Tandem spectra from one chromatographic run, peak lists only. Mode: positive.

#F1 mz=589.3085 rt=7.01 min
(107.0065, 0.551), (107.0867, 0.490), (142.9529, 0.592), (201.1612, 0.633), (229.2142, 0.571), (259.1339, 0.510), (319.2196, 0.531), (324.1769, 0.551), (395.3281, 0.510), (466.2141, 0.510), (469.3431, 0.551), (510.3507, 0.755), (551.3585, 1.000), (569.3755, 0.531)

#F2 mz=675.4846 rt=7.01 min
(105.0369, 0.150), (131.0762, 0.103), (149.1326, 0.099), (239.1271, 0.103), (325.2052, 0.111), (337.1036, 0.759), (338.0963, 0.146), (360.1894, 0.119), (365.1345, 1.000), (366.1435, 0.119), (457.3480, 0.103), (672.4368, 0.134), (672.5243, 0.126), (675.4835, 0.300)

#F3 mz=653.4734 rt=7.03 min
(99.0459, 0.063), (105.0329, 0.057), (248.9547, 0.057), (293.2169, 0.061), (337.1044, 1.000), (338.1063, 0.242), (365.1392, 0.172), (366.1345, 0.086), (415.2699, 0.061), (428.6750, 0.061), (575.4124, 0.070), (644.9572, 0.063), (651.3749, 0.075), (651.4152, 0.066)

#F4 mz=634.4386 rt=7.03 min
(133.0865, 0.190), (221.1375, 0.200), (333.1937, 0.170), (337.1035, 0.395), (421.2374, 0.160), (513.3779, 0.160), (622.9214, 0.275), (623.4280, 0.225), (625.4277, 0.195), (631.2396, 0.495), (631.4421, 1.000), (631.9520, 0.905), (632.4492, 0.580), (634.4294, 0.905)

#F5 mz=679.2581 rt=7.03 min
(133.1010, 0.059), (201.1294, 0.055), (215.0125, 0.055), (337.1039, 0.314), (338.1105, 0.112), (365.1335, 1.000), (366.1400, 0.065), (367.1504, 0.055), (559.4067, 0.070), (583.3222, 0.053), (643.3878, 0.053), (677.3508, 0.076), (677.4253, 0.055), (677.4820, 0.057)

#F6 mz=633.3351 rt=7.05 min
(141.1353, 0.081), (195.0622, 0.099), (246.0986, 0.087), (275.0126, 0.081), (353.6971, 0.090), (553.4230, 0.118), (553.8149, 0.084), (557.3488, 0.093), (623.4314, 0.115), (629.2390, 0.090), (630.2332, 0.542), (631.2419, 0.263), (631.4424, 0.161), (633.3276, 1.000)

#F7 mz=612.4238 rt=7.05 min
(133.0849, 0.275), (311.2506, 0.165), (333.1871, 0.202), (395.3644, 0.454), (396.3727, 0.312), (531.3834, 1.000), (532.3970, 0.326), (600.9199, 0.248), (601.4095, 0.317), (603.8915, 0.211), (609.4332, 0.821), (609.9378, 0.582), (610.4362, 0.573), (612.4183, 0.940)

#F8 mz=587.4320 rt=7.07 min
(111.0697, 0.203), (133.0874, 0.636), (141.1117, 0.212), (147.1171, 0.212), (177.1149, 0.364), (221.1396, 0.398), (290.1700, 0.246), (321.1232, 0.246), (377.2156, 0.381), (578.9080, 1.000), (579.4119, 0.576), (579.9109, 0.229), (580.4061, 0.212), (581.8921, 0.212)

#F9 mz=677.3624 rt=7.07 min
(137.1248, 0.072), (142.9360, 0.106), (149.0574, 0.109), (163.0738, 0.086), (239.0823, 0.089), (337.1023, 0.638), (338.1104, 0.086), (365.1340, 1.000), (366.1368, 0.231), (557.3958, 0.245), (558.4056, 0.156), (597.4579, 0.106), (673.4274, 0.075), (675.4624, 0.128)

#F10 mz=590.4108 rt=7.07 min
(133.0845, 0.134), (265.1606, 0.087), (336.9196, 0.085), (338.1032, 0.105), (377.2160, 0.096), (411.3683, 0.120), (578.9048, 0.175), (579.4084, 0.227), (581.3904, 0.105), (587.3506, 0.085), (587.4250, 0.472), (587.9246, 0.426), (588.4253, 0.528), (590.4031, 1.000)

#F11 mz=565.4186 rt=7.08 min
(133.0859, 0.596), (243.1341, 0.158), (289.1623, 0.162), (485.2834, 0.197), (545.4105, 0.158), (556.8949, 0.975), (557.3960, 1.000), (557.8994, 0.330), (558.4024, 0.222), (559.3729, 0.468), (559.8752, 0.276), (560.3784, 0.197), (563.3572, 0.177), (563.3945, 0.143)

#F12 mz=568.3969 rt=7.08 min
(102.0672, 0.176), (299.1294, 0.114), (333.1811, 0.130), (556.8926, 0.221), (557.4017, 0.352), (557.9060, 0.238), (558.4115, 0.166), (558.9133, 0.108), (559.3756, 0.192), (559.8743, 0.257), (565.4102, 0.619), (565.9104, 1.000), (566.4113, 0.541), (568.3904, 0.886)

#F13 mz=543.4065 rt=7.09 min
(124.0876, 0.168), (133.0840, 0.277), (150.9653, 0.168), (177.1042, 0.168), (330.2412, 0.150), (378.2162, 0.264), (501.3632, 0.186), (505.3960, 0.150), (534.8828, 1.000), (535.3813, 0.482), (535.8837, 0.332), (537.3566, 0.446), (537.8560, 0.305), (538.3568, 0.200)

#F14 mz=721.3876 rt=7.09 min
(141.1188, 0.347), (209.1432, 0.333), (222.1530, 0.373), (279.8082, 0.333), (366.1341, 0.440), (373.2719, 0.320), (425.1503, 0.333), (484.8061, 0.360), (522.4526, 0.333), (525.2672, 0.320), (601.4293, 1.000), (628.3513, 0.320), (718.4804, 0.587), (719.4563, 0.520)

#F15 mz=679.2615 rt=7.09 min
(163.1148, 0.062), (250.1548, 0.072), (337.1034, 0.671), (338.1072, 0.151), (347.2537, 0.067), (365.1350, 1.000), (365.8937, 0.062), (366.1370, 0.341), (423.9662, 0.065), (545.3408, 0.067), (677.2282, 0.065), (677.3563, 0.134), (677.4369, 0.070), (677.4778, 0.134)

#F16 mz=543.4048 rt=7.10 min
(133.0862, 0.053), (177.1111, 0.082), (337.1029, 0.043), (436.7740, 0.050), (498.4824, 0.043), (509.9906, 0.046), (519.0148, 0.030), (534.8839, 0.168), (535.3848, 0.183), (535.8828, 0.077), (537.3574, 0.088), (537.8676, 0.043), (540.4482, 0.030), (543.3967, 1.000)

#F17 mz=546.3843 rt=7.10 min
(102.0687, 0.143), (133.0852, 0.126), (243.1479, 0.174), (377.2091, 0.138), (399.2719, 0.115), (527.3635, 0.110), (532.3799, 0.118), (534.8804, 0.461), (535.3850, 0.346), (537.3594, 0.556), (537.8621, 0.278), (543.3969, 0.714), (543.8989, 1.000), (544.3981, 0.807)

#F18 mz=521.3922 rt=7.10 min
(133.0861, 0.131), (177.1138, 0.080), (221.1381, 0.057), (329.3001, 0.065), (414.7635, 0.076), (417.2476, 0.078), (472.8293, 0.086), (512.8689, 0.545), (513.3724, 0.326), (513.8728, 0.101), (515.3455, 0.196), (515.8496, 0.078), (516.3565, 0.070), (521.3844, 1.000)

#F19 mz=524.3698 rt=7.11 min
(133.0846, 0.305), (177.1135, 0.110), (211.1338, 0.151), (417.2459, 0.127), (512.8705, 0.544), (513.3694, 0.568), (513.8730, 0.280), (514.3737, 0.154), (515.3475, 0.727), (515.8488, 0.268), (516.3486, 0.124), (521.3826, 1.000), (521.8858, 0.814), (522.3828, 0.395)

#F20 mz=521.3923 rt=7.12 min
(133.0844, 0.204), (188.1056, 0.056), (197.2256, 0.070), (295.6878, 0.062), (327.7634, 0.059), (329.3063, 0.066), (406.2429, 0.058), (512.8698, 1.000), (513.3730, 0.314), (513.8782, 0.113), (514.3884, 0.085), (515.3485, 0.279), (515.8474, 0.194), (516.3455, 0.080)

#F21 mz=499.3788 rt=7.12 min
(133.0882, 0.211), (177.1113, 0.077), (210.1220, 0.095), (221.1388, 0.097), (377.2083, 0.072), (385.2371, 0.073), (393.2413, 0.072), (395.2315, 0.091), (490.8561, 1.000), (491.3583, 0.429), (491.8571, 0.149), (493.3344, 0.336), (493.8372, 0.193), (497.3518, 0.174)

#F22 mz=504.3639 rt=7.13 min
(133.0839, 0.131), (197.2261, 0.077), (277.0875, 0.073), (333.1849, 0.091), (359.2411, 0.075), (439.2062, 0.193), (493.3320, 0.553), (493.8321, 0.187), (494.3429, 0.150), (501.3152, 0.162), (501.3749, 0.094), (501.8473, 1.000), (502.3490, 0.921), (502.8480, 0.274)

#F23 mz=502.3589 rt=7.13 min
(133.0848, 0.213), (177.1118, 0.235), (285.2740, 0.150), (384.2372, 0.137), (421.1913, 0.174), (490.8572, 0.839), (491.3591, 0.964), (491.8585, 0.363), (493.3318, 0.968), (493.8342, 0.281), (494.3422, 0.130), (499.3706, 1.000), (499.8719, 0.835), (500.3755, 0.281)

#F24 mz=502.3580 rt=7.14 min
(384.7397, 0.228), (392.7492, 0.188), (421.1945, 0.228), (482.3840, 0.211), (483.3700, 0.159), (490.8601, 1.000), (491.3575, 0.607), (491.8621, 0.301), (493.3372, 0.575), (493.8342, 0.433), (494.3355, 0.179), (499.3686, 0.881), (499.8694, 0.751), (500.3748, 0.433)

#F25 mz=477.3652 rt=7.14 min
(133.0876, 0.043), (177.1110, 0.051), (333.1816, 0.052), (362.2235, 0.057), (370.7321, 0.068), (373.2080, 0.072), (468.8439, 1.000), (469.3452, 0.418), (469.8490, 0.150), (470.3475, 0.058), (471.3214, 0.396), (471.8252, 0.170), (472.3250, 0.054), (475.3473, 0.048)

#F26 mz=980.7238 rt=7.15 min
(235.0368, 0.479), (368.3936, 1.000), (409.2263, 0.479), (410.3534, 0.521), (506.3038, 0.521), (701.2585, 0.521), (733.3477, 0.500), (745.4426, 0.500), (761.7086, 0.521), (818.6330, 0.521), (877.3670, 0.500), (964.6889, 0.562), (978.1216, 0.604), (978.5797, 0.667)

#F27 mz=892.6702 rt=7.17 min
(133.0841, 0.044), (167.1338, 0.012), (185.1306, 0.011), (221.1447, 0.011), (249.9315, 0.011), (265.1625, 0.011), (285.2753, 0.021), (329.3065, 0.028), (399.1168, 0.011), (875.6367, 0.061), (876.6312, 0.028), (889.5476, 0.014), (890.5026, 0.012), (892.6579, 1.000)

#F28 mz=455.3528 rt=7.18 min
(232.1326, 0.092), (325.2944, 0.096), (340.2113, 0.083), (348.7278, 0.091), (349.7203, 0.091), (351.1973, 0.085), (438.3352, 0.096), (446.8306, 1.000), (447.3319, 0.233), (447.8331, 0.183), (449.3083, 0.478), (449.8100, 0.349), (453.3140, 0.110), (455.3460, 0.625)

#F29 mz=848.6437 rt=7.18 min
(133.0855, 0.361), (177.1133, 0.405), (221.1393, 0.329), (259.1244, 0.184), (265.1655, 0.190), (285.2778, 0.266), (304.1124, 0.177), (309.1951, 0.259), (329.3147, 0.209), (353.1984, 0.266), (807.9926, 0.228), (831.6072, 0.968), (832.6061, 1.000), (833.6107, 0.297)

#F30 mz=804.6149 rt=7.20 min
(133.0855, 0.025), (265.1723, 0.021), (285.2777, 0.026), (293.1789, 0.051), (294.1764, 0.028), (311.1873, 0.067), (441.2803, 0.025), (455.3093, 0.021), (480.3453, 0.029), (547.4053, 0.066), (549.4047, 0.021), (787.5723, 0.112), (788.5799, 0.050), (804.6046, 1.000)

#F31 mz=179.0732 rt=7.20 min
(92.0249, 0.090), (107.0436, 0.062), (118.0422, 0.106), (133.0669, 0.057), (161.0609, 1.000), (162.0625, 0.145)

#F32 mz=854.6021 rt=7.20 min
(221.1524, 0.582), (290.9680, 0.473), (309.1890, 0.709), (319.1878, 0.527), (367.1825, 0.564), (379.1832, 0.636), (435.2460, 0.491), (513.3455, 0.527), (833.5964, 0.873), (850.6378, 0.909), (851.6364, 1.000), (852.5220, 0.491), (852.5569, 0.618), (852.6499, 0.473)

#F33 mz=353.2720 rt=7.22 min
(131.0010, 0.657), (132.9989, 0.388), (139.1134, 0.403), (154.0019, 0.373), (199.0224, 0.866), (217.0348, 1.000), (219.0326, 0.433), (227.0636, 0.373), (229.1932, 0.478), (277.9254, 0.418), (296.3040, 0.478), (313.1749, 0.941), (351.2147, 0.612), (351.2474, 0.612)

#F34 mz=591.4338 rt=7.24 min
(109.0993, 0.037), (121.1005, 0.025), (123.1147, 0.031), (131.0830, 0.022), (135.1170, 0.041), (301.2143, 0.094), (304.2601, 0.044), (393.3593, 0.026), (411.3613, 1.000), (412.3646, 0.343), (413.3676, 0.062), (429.3712, 0.113), (430.3798, 0.039), (591.4286, 0.102)

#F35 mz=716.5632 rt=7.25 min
(133.0856, 0.187), (177.1129, 0.112), (221.1392, 0.276), (265.1615, 0.087), (285.2791, 0.162), (309.1897, 0.148), (329.3047, 0.128), (353.2141, 0.061), (397.2409, 0.068), (503.3073, 0.129), (504.3160, 0.061), (699.5257, 1.000), (700.5324, 0.501), (701.5291, 0.125)

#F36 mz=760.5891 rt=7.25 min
(109.0692, 0.317), (109.1066, 0.341), (177.1109, 0.402), (219.1197, 0.488), (265.1585, 0.390), (275.2040, 0.341), (283.1743, 0.293), (329.2971, 0.341), (407.2498, 0.293), (415.7484, 0.293), (427.3506, 0.305), (573.8477, 0.329), (743.5475, 1.000), (744.5521, 0.683)

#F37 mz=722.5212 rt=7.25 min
(95.0870, 0.240), (130.0765, 0.317), (177.1122, 0.394), (308.2859, 0.231), (366.1226, 0.337), (381.1168, 0.240), (399.1527, 0.231), (412.3699, 0.289), (485.3448, 0.289), (603.3592, 0.250), (701.5273, 0.548), (718.5482, 1.000), (719.5566, 0.808), (720.4658, 0.298)

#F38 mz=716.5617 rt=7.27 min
(133.0850, 0.074), (177.1113, 0.038), (221.1443, 0.040), (265.1673, 0.034), (285.2789, 0.026), (330.3039, 0.036), (353.2169, 0.034), (397.2497, 0.028), (441.2631, 0.031), (471.2316, 0.028), (503.3054, 0.031), (699.5193, 0.205), (700.5241, 0.088), (716.5512, 1.000)

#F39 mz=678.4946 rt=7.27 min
(105.0350, 0.022), (135.1228, 0.025), (337.1045, 0.198), (338.1060, 0.074), (363.2458, 0.030), (365.1353, 0.285), (366.1378, 0.089), (466.2146, 0.024), (615.4344, 0.023), (658.5135, 0.057), (674.5304, 0.107), (675.5411, 0.075), (676.5242, 0.039), (678.4851, 1.000)

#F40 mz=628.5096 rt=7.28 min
(117.0921, 0.055), (133.0875, 0.204), (177.1111, 0.113), (221.1337, 0.088), (265.1632, 0.069), (266.1670, 0.059), (285.2809, 0.091), (309.1860, 0.141), (329.3060, 0.149), (415.2570, 0.141), (479.4013, 0.065), (611.4721, 1.000), (612.4734, 0.340), (613.4827, 0.116)

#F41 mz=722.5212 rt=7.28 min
(190.1230, 0.511), (217.1200, 0.534), (230.1396, 0.689), (251.1761, 0.645), (254.1363, 0.600), (287.1803, 0.534), (297.2410, 0.978), (330.3100, 0.556), (337.1024, 0.578), (385.2270, 0.489), (408.2738, 0.489), (466.2290, 1.000), (514.7007, 0.534), (517.3250, 0.534)

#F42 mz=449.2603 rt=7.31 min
(103.0353, 0.067), (104.0814, 0.084), (107.0856, 0.101), (125.0971, 0.210), (139.1112, 0.070), (143.1075, 0.084), (147.0714, 0.073), (205.1595, 0.104), (269.1224, 0.078), (369.2961, 1.000), (370.3040, 0.120), (371.3131, 0.132), (402.3412, 0.070), (449.2629, 0.109)

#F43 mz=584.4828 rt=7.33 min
(133.0866, 0.207), (177.1118, 0.137), (221.1389, 0.069), (241.2507, 0.043), (265.1637, 0.060), (285.2781, 0.189), (286.2802, 0.054), (329.3055, 0.110), (371.2277, 0.152), (373.3307, 0.044), (523.4140, 0.054), (567.4451, 1.000), (568.4489, 0.375), (569.4482, 0.076)

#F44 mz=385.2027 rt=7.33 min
(97.9724, 0.088), (198.0899, 0.095), (201.0280, 0.092), (206.0947, 0.078), (253.0818, 0.088), (272.0679, 1.000), (273.0710, 0.239), (275.1414, 0.092), (290.0718, 0.160), (320.1610, 0.082), (321.2445, 0.082), (383.1606, 0.078), (383.2728, 0.533), (383.3387, 0.078)

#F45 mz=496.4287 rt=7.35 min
(133.0859, 0.108), (177.1116, 0.109), (197.2270, 0.027), (221.1384, 0.050), (283.1745, 0.240), (284.1797, 0.063), (285.2783, 0.139), (329.3045, 0.081), (413.3232, 0.077), (414.3273, 0.046), (435.3676, 0.031), (479.3943, 1.000), (480.3968, 0.248), (481.3994, 0.084)

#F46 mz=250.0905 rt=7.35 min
(105.0322, 0.091), (121.0279, 0.061), (139.0396, 0.081), (152.0668, 0.061), (175.1478, 0.109), (176.0644, 0.220), (177.0450, 0.061), (177.0675, 0.076), (203.0728, 0.217), (204.0811, 0.192), (205.0873, 0.066), (231.2133, 0.068), (232.0755, 1.000), (233.0779, 0.207)

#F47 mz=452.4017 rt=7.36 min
(133.0848, 0.195), (151.0979, 0.030), (177.1129, 0.106), (195.1245, 0.031), (197.2272, 0.042), (221.1381, 0.055), (239.1487, 0.349), (285.2793, 0.050), (286.2848, 0.047), (347.3126, 0.031), (391.3367, 0.039), (435.3679, 1.000), (436.3710, 0.440), (437.3747, 0.031)

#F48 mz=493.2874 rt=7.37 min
(127.1463, 0.032), (133.0859, 0.077), (141.1661, 0.030), (177.1120, 0.147), (221.1380, 0.057), (239.1518, 0.036), (283.1762, 0.219), (285.2778, 0.133), (329.3062, 0.053), (391.3431, 0.051), (413.3223, 0.476), (414.3270, 0.149), (479.3933, 1.000), (480.3990, 0.124)

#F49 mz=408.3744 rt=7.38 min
(107.0708, 0.028), (133.0860, 0.117), (141.1646, 0.026), (151.0990, 0.035), (177.1122, 0.102), (195.1228, 0.657), (196.1258, 0.065), (197.2273, 0.036), (285.2801, 0.047), (286.2788, 0.026), (347.3130, 0.036), (391.3416, 1.000), (392.3441, 0.364), (393.3443, 0.051)

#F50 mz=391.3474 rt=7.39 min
(107.0690, 0.126), (117.0892, 0.126), (127.1469, 0.142), (133.0853, 0.924), (141.1650, 0.107), (177.1131, 0.344), (178.1234, 0.120), (179.1093, 0.088), (181.0518, 0.079), (195.1222, 1.000), (197.2189, 0.101), (285.2794, 0.142), (295.2602, 0.249), (332.7028, 0.079)

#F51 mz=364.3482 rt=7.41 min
(105.0329, 0.028), (107.0716, 0.046), (125.1303, 0.040), (127.1482, 0.065), (131.0853, 0.028), (133.0862, 0.256), (151.0962, 1.000), (152.0985, 0.087), (197.2242, 0.056), (285.2769, 0.078), (303.2903, 0.040), (347.3143, 0.835), (348.3178, 0.227), (349.3164, 0.053)

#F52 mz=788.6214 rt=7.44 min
(115.1126, 0.600), (173.1553, 0.557), (190.1257, 0.386), (195.1373, 0.357), (231.1955, 1.000), (269.1484, 0.328), (289.2427, 0.486), (407.3099, 0.414), (477.3223, 0.414), (575.1870, 0.328), (749.4166, 0.343), (771.5929, 0.614), (772.6100, 0.357), (775.5730, 0.357)

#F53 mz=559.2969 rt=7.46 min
(131.1082, 0.781), (142.9411, 0.875), (159.0769, 0.781), (234.0838, 0.750), (272.1974, 0.750), (307.0845, 0.781), (325.1983, 0.719), (401.2293, 0.781), (415.2217, 0.781), (439.3476, 0.813), (480.4816, 0.750), (521.3943, 0.844), (545.3828, 0.781), (557.4649, 1.000)

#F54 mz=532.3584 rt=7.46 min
(120.0891, 0.074), (239.1451, 0.109), (243.0979, 0.068), (257.0929, 0.071), (288.1887, 0.071), (323.2672, 0.071), (324.2094, 0.074), (329.3042, 0.128), (435.3680, 1.000), (436.3695, 0.270), (452.3946, 0.444), (515.3461, 0.093), (529.3455, 0.071), (532.3610, 0.074)

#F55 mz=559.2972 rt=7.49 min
(142.9380, 0.856), (177.1131, 0.392), (195.0547, 0.448), (303.2308, 0.352), (309.2787, 1.000), (411.3084, 0.392), (439.3393, 0.352), (455.3369, 0.512), (456.3307, 0.376), (480.4159, 0.672), (507.3646, 0.288), (549.8580, 0.328), (557.3382, 0.448), (557.3707, 0.496)

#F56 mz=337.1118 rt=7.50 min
(91.0550, 0.769), (121.0278, 0.846), (165.1258, 0.692), (167.0413, 0.884), (172.9651, 0.731), (180.0419, 0.884), (181.0143, 0.846), (229.7565, 0.769), (255.0086, 0.731), (292.1514, 0.808), (299.2599, 0.731), (301.2238, 1.000), (319.1904, 0.884), (320.1982, 0.884)

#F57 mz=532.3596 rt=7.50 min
(141.1140, 0.071), (177.1110, 0.132), (239.1495, 0.217), (285.2714, 0.126), (309.2776, 0.140), (435.3662, 1.000), (436.3677, 0.173), (437.3736, 0.069), (452.3924, 0.283), (453.3956, 0.107), (490.4834, 0.071), (529.3494, 0.121), (529.3878, 0.085), (530.3859, 0.140)

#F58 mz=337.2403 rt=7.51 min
(105.0702, 0.618), (140.0108, 0.735), (152.0611, 0.647), (174.8689, 0.735), (179.0826, 0.706), (185.0927, 0.647), (224.2025, 0.618), (243.2093, 0.765), (259.0603, 0.618), (270.3174, 0.647), (306.2729, 0.647), (313.2088, 0.618), (319.1823, 0.912), (335.2505, 1.000)

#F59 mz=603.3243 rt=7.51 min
(133.0895, 0.308), (142.9361, 0.617), (213.1737, 0.298), (239.0803, 0.362), (265.1021, 0.468), (276.9880, 0.308), (334.1526, 0.383), (365.1355, 0.617), (366.1436, 0.308), (391.2873, 0.510), (483.3707, 1.000), (484.3699, 0.340), (547.3576, 0.277), (563.4161, 0.277)

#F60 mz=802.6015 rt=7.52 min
(133.0826, 0.096), (208.0001, 0.081), (283.2635, 0.811), (284.2671, 0.219), (295.1824, 0.096), (309.2239, 0.081), (365.1757, 0.081), (438.3210, 0.085), (483.3621, 0.085), (498.3709, 0.081), (505.3314, 0.085), (785.5567, 0.115), (786.5643, 0.159), (802.5898, 1.000)

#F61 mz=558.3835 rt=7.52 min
(127.1114, 0.268), (133.0941, 0.250), (185.1197, 0.250), (211.1339, 0.389), (265.1444, 0.296), (309.2769, 0.824), (351.3004, 0.268), (479.3954, 1.000), (480.4008, 0.389), (546.8801, 0.565), (547.3871, 0.500), (555.3909, 0.417), (555.9001, 0.417), (558.3798, 0.704)

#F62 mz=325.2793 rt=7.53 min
(95.0850, 0.152), (107.0834, 0.159), (109.1029, 0.167), (127.1112, 0.511), (128.1178, 0.111), (149.1306, 0.152), (169.1211, 0.748), (181.1214, 0.122), (183.1312, 0.126), (233.2235, 0.137), (243.2083, 0.193), (251.2343, 0.137), (279.2327, 1.000), (280.2357, 0.270)

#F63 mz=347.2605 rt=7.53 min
(118.0754, 0.037), (120.0498, 0.035), (151.1088, 0.032), (163.0764, 0.035), (164.0735, 0.032), (191.0123, 0.040), (193.1563, 0.033), (210.0873, 0.033), (211.1348, 0.032), (211.1984, 0.035), (303.1560, 0.032), (325.2144, 0.054), (345.2379, 0.075), (347.2556, 1.000)

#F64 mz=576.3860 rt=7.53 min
(261.1126, 0.118), (283.1783, 0.097), (285.2882, 0.091), (307.1906, 0.142), (307.2679, 0.089), (325.2085, 0.102), (479.3916, 0.610), (480.3956, 0.250), (481.4008, 0.159), (496.4182, 1.000), (497.4207, 0.360), (498.4239, 0.172), (501.3752, 0.108), (576.3901, 0.140)

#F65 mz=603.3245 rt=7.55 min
(133.0827, 0.470), (195.0574, 0.520), (265.0993, 0.380), (307.1914, 0.400), (345.2113, 0.460), (347.2542, 0.350), (365.1333, 0.640), (391.2738, 0.400), (455.3339, 0.360), (483.3638, 1.000), (484.3653, 0.600), (499.3609, 0.340), (500.3725, 0.330), (523.4124, 0.580)

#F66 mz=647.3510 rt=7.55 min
(195.0618, 0.034), (243.1198, 0.028), (265.0951, 0.034), (287.1526, 0.040), (309.1233, 0.029), (337.1018, 0.105), (347.2559, 0.035), (483.3551, 0.036), (527.3931, 0.151), (528.3941, 0.055), (529.4084, 0.043), (543.3879, 0.036), (567.3860, 0.039), (647.3414, 1.000)

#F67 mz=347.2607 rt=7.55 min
(105.0737, 0.284), (107.0683, 0.272), (120.0863, 0.272), (123.1171, 0.284), (165.0838, 0.185), (171.1005, 0.333), (201.0337, 0.247), (232.1832, 0.235), (289.2766, 0.333), (293.1890, 0.272), (318.2685, 0.235), (331.2285, 0.309), (345.2361, 1.000)

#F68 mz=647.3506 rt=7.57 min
(142.9385, 0.161), (195.0582, 0.151), (239.0858, 0.377), (265.1004, 0.138), (283.1083, 0.138), (337.1038, 0.954), (338.1007, 0.148), (347.2547, 0.246), (365.1418, 0.151), (479.3262, 0.213), (527.3912, 1.000), (528.3908, 0.285), (543.3859, 0.134), (627.4542, 0.134)

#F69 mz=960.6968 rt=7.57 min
(93.0697, 0.081), (109.1047, 0.060), (131.0723, 0.079), (133.0863, 0.058), (145.1198, 0.056), (239.1272, 0.058), (309.2770, 1.000), (310.2834, 0.319), (366.1340, 0.056), (777.9891, 0.058), (943.6479, 0.092), (943.6946, 0.107), (944.6143, 0.066), (944.7104, 0.062)

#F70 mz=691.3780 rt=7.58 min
(142.9385, 0.143), (195.0621, 0.118), (239.0840, 0.109), (243.1216, 0.123), (283.1087, 0.115), (347.2544, 0.398), (348.2637, 0.230), (365.1339, 1.000), (366.1372, 0.364), (571.4195, 0.714), (572.4175, 0.367), (590.4324, 0.109), (591.4275, 0.123), (689.4977, 0.132)

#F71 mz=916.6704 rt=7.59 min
(133.0889, 0.097), (229.9265, 0.070), (309.2780, 0.836), (310.2819, 0.364), (319.9348, 0.072), (321.9296, 0.109), (341.9304, 0.110), (543.9581, 0.070), (565.9631, 0.118), (657.9672, 0.085), (677.9758, 0.173), (789.9901, 0.183), (899.6290, 0.086), (916.6570, 1.000)

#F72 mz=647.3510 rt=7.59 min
(142.9364, 0.285), (239.0848, 0.215), (243.1243, 0.257), (265.0991, 0.222), (321.2229, 0.181), (337.1059, 1.000), (371.2360, 0.285), (479.3252, 0.208), (527.3886, 0.812), (528.4033, 0.375), (567.3793, 0.389), (567.4418, 0.264), (568.4568, 0.187), (645.4332, 0.194)

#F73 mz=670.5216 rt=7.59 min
(105.0288, 0.050), (135.0996, 0.061), (177.1045, 0.054), (269.1548, 0.050), (283.2623, 0.390), (284.2686, 0.130), (320.1796, 0.052), (347.2597, 0.117), (589.4288, 1.000), (590.4317, 0.271), (591.4312, 0.130), (592.4376, 0.058), (653.4857, 0.067), (661.1104, 0.052)

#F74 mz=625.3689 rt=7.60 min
(93.0370, 0.065), (119.0822, 0.071), (133.0918, 0.065), (141.0951, 0.068), (283.2628, 1.000), (284.2641, 0.166), (285.2726, 0.095), (415.3466, 0.112), (421.3554, 0.071), (545.4041, 0.360), (546.3980, 0.202), (604.3459, 0.068), (609.4565, 0.479), (610.4539, 0.229)

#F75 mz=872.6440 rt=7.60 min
(133.0856, 0.041), (221.1347, 0.042), (309.2781, 1.000), (310.2801, 0.166), (311.2811, 0.056), (353.2936, 0.038), (365.1441, 0.046), (397.3369, 0.038), (735.3995, 0.040), (736.4080, 0.051), (855.5967, 0.163), (856.6088, 0.060), (869.4786, 0.043), (870.4430, 0.042)

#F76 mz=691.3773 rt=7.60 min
(283.1129, 0.085), (313.3146, 0.045), (337.0997, 0.052), (365.1328, 0.134), (366.1378, 0.058), (527.3892, 0.057), (571.4188, 0.256), (572.4228, 0.222), (604.3170, 0.052), (612.4730, 0.043), (687.5459, 0.045), (689.4760, 0.040), (689.5576, 0.057), (691.3696, 1.000)

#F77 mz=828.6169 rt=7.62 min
(95.0856, 0.035), (123.1193, 0.031), (173.1562, 0.031), (177.1244, 0.031), (309.2789, 1.000), (310.2820, 0.166), (311.2899, 0.064), (353.3040, 0.057), (811.5747, 0.169), (811.6649, 0.042), (812.5808, 0.051), (825.4434, 0.039), (825.5255, 0.038), (825.9799, 0.053)

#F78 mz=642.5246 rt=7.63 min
(107.0848, 0.096), (177.1129, 0.211), (199.1127, 0.093), (299.2923, 0.156), (325.1983, 0.130), (341.7769, 0.096), (415.2523, 0.093), (625.4892, 0.448), (626.4941, 0.252), (627.4959, 0.093), (636.9463, 0.215), (637.4606, 0.096), (639.3868, 0.115), (642.5154, 1.000)

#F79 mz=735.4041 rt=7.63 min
(147.1196, 0.079), (149.1331, 0.079), (160.9861, 0.083), (353.2263, 0.086), (411.3087, 0.083), (587.2576, 0.095), (615.4453, 0.302), (633.4479, 0.146), (634.4529, 0.216), (635.4621, 0.216), (655.4414, 0.130), (655.4865, 0.105), (733.4949, 0.105), (735.3972, 1.000)

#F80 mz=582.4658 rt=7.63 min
(135.1321, 0.093), (232.1287, 0.080), (283.2625, 1.000), (284.2651, 0.148), (329.1906, 0.083), (344.2332, 0.077), (358.1925, 0.133), (411.2009, 0.083), (452.3951, 0.077), (565.4274, 0.281), (566.4397, 0.198), (567.4340, 0.111), (580.3953, 0.151), (582.4622, 0.213)

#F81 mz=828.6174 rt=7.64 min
(108.0973, 0.060), (117.0887, 0.080), (133.0884, 0.082), (173.1530, 0.386), (231.1990, 0.076), (245.8927, 0.070), (289.2344, 0.121), (309.2777, 1.000), (310.2786, 0.280), (311.2783, 0.078), (469.9352, 0.070), (513.3568, 0.062), (811.5748, 0.105), (826.5538, 0.082)

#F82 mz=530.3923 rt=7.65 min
(109.1003, 0.177), (121.1000, 0.169), (135.1212, 0.143), (149.0972, 0.173), (245.1445, 0.211), (263.1631, 0.148), (435.3219, 0.148), (453.3336, 1.000), (454.3365, 0.219), (495.3510, 0.160), (510.4012, 0.165), (513.3559, 0.430), (514.3438, 0.194), (528.3746, 0.181)

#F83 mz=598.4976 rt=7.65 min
(108.0581, 0.166), (117.0907, 0.282), (133.0845, 0.356), (221.1360, 0.166), (238.9703, 0.153), (299.2947, 0.160), (301.2085, 0.288), (302.2183, 0.178), (371.2290, 0.374), (577.3871, 0.166), (581.4574, 1.000), (582.4664, 0.614), (583.4637, 0.184), (596.3904, 0.221)

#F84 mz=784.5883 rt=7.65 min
(95.0831, 0.056), (177.1084, 0.040), (309.1644, 0.033), (309.2274, 0.041), (309.2777, 0.807), (310.2834, 0.182), (311.2866, 0.056), (441.2226, 0.063), (767.5466, 0.177), (768.5624, 0.053), (769.5509, 0.048), (781.4838, 0.034), (782.5320, 0.046), (784.5767, 1.000)

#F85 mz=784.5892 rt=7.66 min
(99.0479, 0.094), (177.1136, 0.130), (309.0421, 0.097), (309.2771, 1.000), (310.2801, 0.664), (353.3057, 0.119), (386.3277, 0.202), (441.2262, 0.592), (444.2230, 0.108), (532.9946, 0.101), (767.5463, 0.274), (768.5638, 0.163), (769.5630, 0.116), (781.4368, 0.119)

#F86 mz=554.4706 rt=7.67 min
(133.0847, 0.231), (177.1110, 0.150), (211.1299, 0.131), (211.2444, 0.084), (221.1403, 0.186), (255.2768, 0.109), (299.2946, 0.136), (327.2014, 0.209), (328.2078, 0.079), (343.3235, 0.175), (537.4353, 1.000), (538.4364, 0.408), (539.4359, 0.086), (552.3585, 0.077)

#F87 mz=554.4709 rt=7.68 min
(133.0829, 0.135), (141.1148, 0.081), (177.1125, 0.260), (221.1414, 0.071), (227.1590, 0.106), (245.2073, 0.058), (299.2929, 0.079), (327.1997, 0.129), (328.2022, 0.114), (343.3103, 0.087), (537.4363, 1.000), (538.4387, 0.382), (539.4487, 0.125), (554.4628, 0.869)

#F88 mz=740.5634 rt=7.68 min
(95.0851, 0.070), (109.0995, 0.052), (173.1546, 0.069), (177.1180, 0.072), (221.1400, 0.046), (309.1899, 0.062), (309.2780, 1.000), (310.2787, 0.203), (311.2859, 0.067), (348.2585, 0.045), (441.2298, 0.053), (723.5308, 0.256), (724.5164, 0.122), (725.5317, 0.084)

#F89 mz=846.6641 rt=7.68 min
(115.1126, 0.381), (173.1539, 1.000), (175.1287, 0.258), (231.1940, 0.845), (233.1731, 0.639), (331.2152, 0.278), (339.2763, 0.484), (347.2769, 0.278), (355.2614, 0.309), (419.2383, 0.711), (455.2202, 0.268), (751.5299, 0.278), (829.6243, 0.484), (830.6170, 0.567)

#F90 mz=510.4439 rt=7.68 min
(133.0855, 0.105), (177.1139, 0.083), (205.1423, 0.041), (211.2414, 0.049), (221.1395, 0.040), (283.1734, 0.169), (284.1782, 0.055), (299.2917, 0.070), (300.3013, 0.041), (343.3278, 0.043), (493.4097, 1.000), (494.4096, 0.331), (495.4167, 0.077), (510.4365, 0.265)

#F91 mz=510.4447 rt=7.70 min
(121.1014, 0.041), (133.0863, 0.155), (177.1128, 0.222), (255.2711, 0.045), (265.1615, 0.048), (283.1761, 0.277), (284.1791, 0.070), (299.2958, 0.120), (343.3172, 0.069), (450.3998, 0.043), (493.4081, 1.000), (494.4135, 0.418), (495.4147, 0.062), (496.4258, 0.043)

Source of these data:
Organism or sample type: Homo sapiens
Instrument: maXis
Study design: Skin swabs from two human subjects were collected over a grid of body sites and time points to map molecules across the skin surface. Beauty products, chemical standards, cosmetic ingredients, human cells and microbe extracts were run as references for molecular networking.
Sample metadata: material: skin swab
Study: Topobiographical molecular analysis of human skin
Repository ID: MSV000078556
